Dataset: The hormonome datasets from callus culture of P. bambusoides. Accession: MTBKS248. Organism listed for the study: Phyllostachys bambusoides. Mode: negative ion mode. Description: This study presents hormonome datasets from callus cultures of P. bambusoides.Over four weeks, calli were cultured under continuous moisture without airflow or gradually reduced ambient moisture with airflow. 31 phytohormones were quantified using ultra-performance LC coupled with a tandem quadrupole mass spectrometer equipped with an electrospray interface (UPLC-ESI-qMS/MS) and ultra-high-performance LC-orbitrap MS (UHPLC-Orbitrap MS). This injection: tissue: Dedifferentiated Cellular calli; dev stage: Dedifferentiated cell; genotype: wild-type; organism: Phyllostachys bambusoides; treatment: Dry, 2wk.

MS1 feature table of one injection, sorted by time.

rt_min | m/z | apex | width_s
14.76 | 214.003 | 1.8e3 | 4
14.78 | 209.155 | 1.2e3 | 5
14.80 | 208.985 | 1.6e3 | 5
14.81 | 213.952 | 8.0e2 | 2
14.81 | 214.080 | 7.2e2 | 4
14.83 | 214.063 | 1.5e3 | 6
14.85 | 214.150 | 2.2e3 | 4
14.88 | 214.003 | 1.4e3 | 7
14.89 | 209.102 | 2.2e4 | 7
14.94 | 214.109 | 2.1e4 | 8
14.94 | 209.020 | 1.1e3 | 2
14.97 | 208.985 | 1.6e3 | 10
14.99 | 214.081 | 9.3e2 | 2
14.99 | 214.088 | 8.0e2 | 5
15.00 | 214.063 | 1.2e3 | 14
15.03 | 209.013 | 1.3e3 | 3
15.07 | 209.021 | 8.4e2 | 2
15.10 | 209.082 | 3.9e4 | 10
15.11 | 214.003 | 1.5e3 | 4
15.18 | 208.985 | 1.4e3 | 13
15.18 | 214.149 | 7.1e5 | 6
15.22 | 209.155 | 1.4e3 | 3
15.23 | 209.014 | 1.1e3 | 3
15.24 | 209.101 | 8.4e2 | 4
15.30 | 214.072 | 1.3e3 | 10
15.35 | 209.013 | 1.5e3 | 11
15.35 | 209.155 | 1.1e3 | 4
15.41 | 208.985 | 1.4e3 | 7
15.42 | 214.091 | 4.1e3 | 7
15.45 | 214.063 | 1.1e3 | 4
15.46 | 214.073 | 1.2e3 | 2
15.52 | 214.080 | 8.2e2 | 4
15.52 | 214.003 | 1.6e3 | 9
15.53 | 208.985 | 1.2e3 | 10
15.55 | 209.021 | 7.1e2 | 3
15.60 | 209.014 | 1.2e3 | 3
15.63 | 209.155 | 1.6e3 | 3
15.65 | 209.013 | 1.8e3 | 2
15.67 | 214.063 | 1.4e3 | 10
15.71 | 208.985 | 1.2e3 | 5
15.71 | 209.155 | 9.9e2 | 3
15.75 | 209.057 | 1.4e3 | 9
15.77 | 214.081 | 1.1e3 | 2
15.80 | 209.021 | 9.0e2 | 2
15.80 | 214.036 | 8.2e2 | 4
15.86 | 214.080 | 9.1e2 | 4
15.88 | 214.150 | 1.2e3 | 6
15.88 | 213.952 | 1.2e3 | 3
15.89 | 214.072 | 1.6e3 | 8
15.91 | 214.036 | 1.1e3 | 4
15.91 | 214.154 | 9.7e2 | 3
15.92 | 209.102 | 5.0e4 | 8
15.93 | 209.005 | 7.0e3 | 149
15.94 | 214.080 | 1.2e3 | 5
15.95 | 214.003 | 2.0e3 | 11
15.96 | 209.119 | 2.0e4 | 42
15.98 | 214.063 | 1.1e3 | 2
16.01 | 209.013 | 1.4e3 | 6
16.01 | 214.150 | 1.0e3 | 3
16.06 | 214.153 | 1.1e3 | 3
16.07 | 208.985 | 2.0e3 | 4
16.07 | 209.155 | 1.3e3 | 3
16.08 | 214.080 | 1.2e3 | 5
16.09 | 214.051 | 1.0e3 | 4
16.12 | 209.082 | 5.6e5 | 7
16.12 | 209.101 | 9.2e4 | 8
16.15 | 209.014 | 1.2e3 | 4
16.16 | 214.063 | 1.4e3 | 9
16.16 | 209.057 | 1.6e3 | 17
16.17 | 214.072 | 1.4e3 | 9
16.21 | 214.153 | 1.4e3 | 3
16.22 | 214.080 | 7.1e2 | 3
16.24 | 208.985 | 1.7e3 | 27
16.26 | 214.036 | 7.7e2 | 2
16.32 | 209.155 | 9.6e2 | 3
16.35 | 214.072 | 9.2e2 | 2
16.41 | 214.153 | 1.9e3 | 10
16.42 | 213.952 | 8.8e2 | 4
16.43 | 214.063 | 1.5e3 | 15
16.43 | 214.088 | 1.4e3 | 7
16.47 | 214.145 | 5.2e4 | 9
16.49 | 209.056 | 1.8e3 | 4
16.53 | 209.155 | 9.8e2 | 2
16.56 | 214.153 | 1.6e3 | 6
16.57 | 214.063 | 1.3e3 | 3
16.60 | 209.102 | 8.2e2 | 4
16.61 | 214.072 | 1.2e3 | 8
16.61 | 209.009 | 4.1e3 | 116
16.62 | 209.057 | 2.2e3 | 15
16.63 | 214.088 | 5.8e2 | 2
16.66 | 209.021 | 1.1e3 | 10
16.68 | 209.046 | 6.5e3 | 36
16.68 | 209.013 | 1.4e3 | 5
16.72 | 214.153 | 2.3e3 | 8
16.72 | 214.072 | 1.1e3 | 4
16.73 | 208.985 | 1.6e3 | 10
16.74 | 214.088 | 1.1e3 | 3
16.75 | 214.003 | 2.6e3 | 3
16.76 | 208.940 | 3.8e3 | 21
16.77 | 209.101 | 1.2e3 | 4
16.80 | 214.081 | 1.0e3 | 2
16.82 | 209.155 | 1.7e3 | 9
16.83 | 214.059 | 1.1e3 | 2
16.91 | 208.985 | 1.5e3 | 10
16.92 | 209.014 | 1.4e3 | 5
16.92 | 214.063 | 1.1e3 | 7
16.97 | 214.081 | 1.5e3 | 3
16.98 | 209.013 | 1.2e3 | 3
17.02 | 333.135 | 1.3e4 | 6
17.04 | 331.072 | 3.4e3 | 4
17.05 | 331.204 | 1.8e3 | 5
17.05 | 333.229 | 2.5e3 | 6
17.05 | 331.192 | 2.5e3 | 6
17.07 | 333.183 | 1.7e3 | 7
17.09 | 333.147 | 2.2e3 | 6
17.12 | 330.984 | 2.1e3 | 14
17.12 | 333.208 | 2.7e3 | 5
17.21 | 333.182 | 2.3e3 | 5
17.22 | 331.141 | 9.4e3 | 89
17.22 | 333.229 | 1.7e3 | 7
17.24 | 331.119 | 3.1e4 | 8
17.25 | 331.249 | 1.5e4 | 6
17.28 | 333.100 | 1.2e3 | 2
17.34 | 333.147 | 1.8e3 | 10
17.36 | 331.192 | 1.4e3 | 3
17.38 | 333.156 | 6.3e3 | 43
17.41 | 333.146 | 1.6e3 | 5
17.48 | 331.204 | 2.0e3 | 4
17.48 | 333.229 | 2.4e3 | 14
17.49 | 333.031 | 6.6e3 | 8
17.50 | 331.000 | 1.3e4 | 89
17.51 | 331.240 | 1.6e6 | 8
17.51 | 333.120 | 3.7e3 | 35
17.52 | 333.245 | 1.3e4 | 8
17.55 | 333.147 | 1.9e3 | 14
17.55 | 331.167 | 4.8e3 | 2
17.57 | 333.192 | 1.3e4 | 10
17.62 | 331.203 | 1.8e3 | 5
17.67 | 333.023 | 1.4e3 | 2
17.69 | 331.192 | 9.8e3 | 14
17.69 | 331.260 | 6.3e3 | 5
17.69 | 331.258 | 4.2e3 | 4
17.69 | 331.223 | 4.0e3 | 3
17.69 | 331.219 | 5.2e3 | 4
17.74 | 331.204 | 1.4e3 | 2
17.78 | 331.167 | 3.1e3 | 12
17.78 | 333.229 | 1.6e3 | 3
17.79 | 333.099 | 1.6e3 | 3
17.79 | 331.132 | 1.9e3 | 3
17.79 | 330.984 | 1.8e3 | 7
17.80 | 333.031 | 1.9e3 | 3
17.82 | 333.182 | 1.7e3 | 11
17.82 | 331.192 | 3.2e3 | 4
17.82 | 333.111 | 1.5e3 | 3
17.86 | 331.132 | 1.2e3 | 2
17.90 | 331.177 | 6.9e4 | 16
17.92 | 333.229 | 1.5e3 | 2
17.94 | 331.070 | 2.5e3 | 9
17.94 | 331.204 | 2.2e3 | 12
18.00 | 333.168 | 2.3e6 | 8
18.03 | 331.095 | 2.0e3 | 3
18.03 | 330.984 | 1.9e3 | 4
18.04 | 331.156 | 1.5e4 | 11
18.04 | 331.192 | 2.2e3 | 6
18.07 | 333.284 | 2.8e3 | 6
18.07 | 330.984 | 2.5e3 | 11
18.09 | 331.204 | 2.3e3 | 6
18.14 | 331.167 | 1.7e3 | 9
18.14 | 333.229 | 1.8e3 | 2
18.16 | 331.204 | 1.9e3 | 4
18.19 | 331.249 | 1.9e4 | 9
18.21 | 333.135 | 7.6e3 | 26
18.22 | 333.075 | 4.0e3 | 11
18.27 | 333.208 | 2.1e3 | 6
18.27 | 331.177 | 4.8e4 | 10
18.28 | 333.156 | 5.6e3 | 22
18.31 | 333.146 | 1.6e3 | 3
18.38 | 331.203 | 1.7e3 | 2
18.40 | 333.147 | 1.6e3 | 6
18.44 | 333.229 | 3.9e3 | 16
18.44 | 331.104 | 5.5e3 | 7
18.44 | 331.192 | 1.9e3 | 6
18.46 | 333.182 | 1.6e3 | 2
18.47 | 331.122 | 3.7e3 | 5
18.53 | 322.070 | 3.4e3 | 5
18.63 | 328.120 | 2.9e3 | 3
18.65 | 328.177 | 5.6e3 | 10
18.75 | 328.168 | 1.6e3 | 3
18.82 | 328.139 | 1.0e4 | 6
18.86 | 328.223 | 5.2e5 | 10
18.94 | 328.177 | 1.7e3 | 4
18.98 | 322.130 | 1.9e3 | 4
19.02 | 322.203 | 7.0e3 | 8
19.07 | 328.149 | 3.5e3 | 10
19.08 | 328.249 | 2.2e3 | 8
19.09 | 322.130 | 4.6e3 | 10
19.19 | 322.094 | 2.6e3 | 14
19.24 | 328.167 | 9.1e2 | 2
19.25 | 328.177 | 2.5e3 | 23
19.28 | 328.139 | 4.8e3 | 9
19.34 | 328.168 | 1.4e3 | 3
19.39 | 322.211 | 2.6e3 | 3
19.39 | 322.094 | 1.9e3 | 4
19.48 | 322.175 | 7.6e3 | 23
19.49 | 322.130 | 9.1e3 | 9
19.50 | 322.166 | 5.3e3 | 9
19.53 | 328.185 | 8.9e3 | 18
19.55 | 328.223 | 4.2e6 | 8
19.60 | 322.203 | 1.3e4 | 13
19.66 | 328.140 | 2.9e3 | 7
19.74 | 328.168 | 1.2e3 | 2
19.75 | 328.249 | 2.3e3 | 2
19.76 | 322.167 | 2.4e3 | 7
19.78 | 328.177 | 2.8e3 | 5
19.84 | 328.249 | 2.2e3 | 7
19.86 | 328.120 | 2.2e3 | 4
19.88 | 328.140 | 1.8e3 | 2
19.88 | 322.129 | 1.6e3 | 2
19.88 | 322.094 | 1.4e3 | 2
19.91 | 328.177 | 2.1e3 | 11
19.91 | 328.104 | 1.3e3 | 2
19.93 | 328.149 | 1.4e3 | 2
19.99 | 322.211 | 3.7e3 | 8
20.04 | 328.140 | 2.9e3 | 20
20.05 | 322.136 | 2.8e4 | 9
20.08 | 328.149 | 2.5e3 | 12
20.10 | 322.116 | 1.2e3 | 2
20.17 | 322.166 | 2.1e3 | 6
20.19 | 322.212 | 1.2e3 | 2
20.19 | 328.177 | 1.5e3 | 3
20.23 | 322.187 | 7.7e2 | 2
20.34 | 322.212 | 1.6e3 | 2
20.42 | 328.156 | 3.6e3 | 8
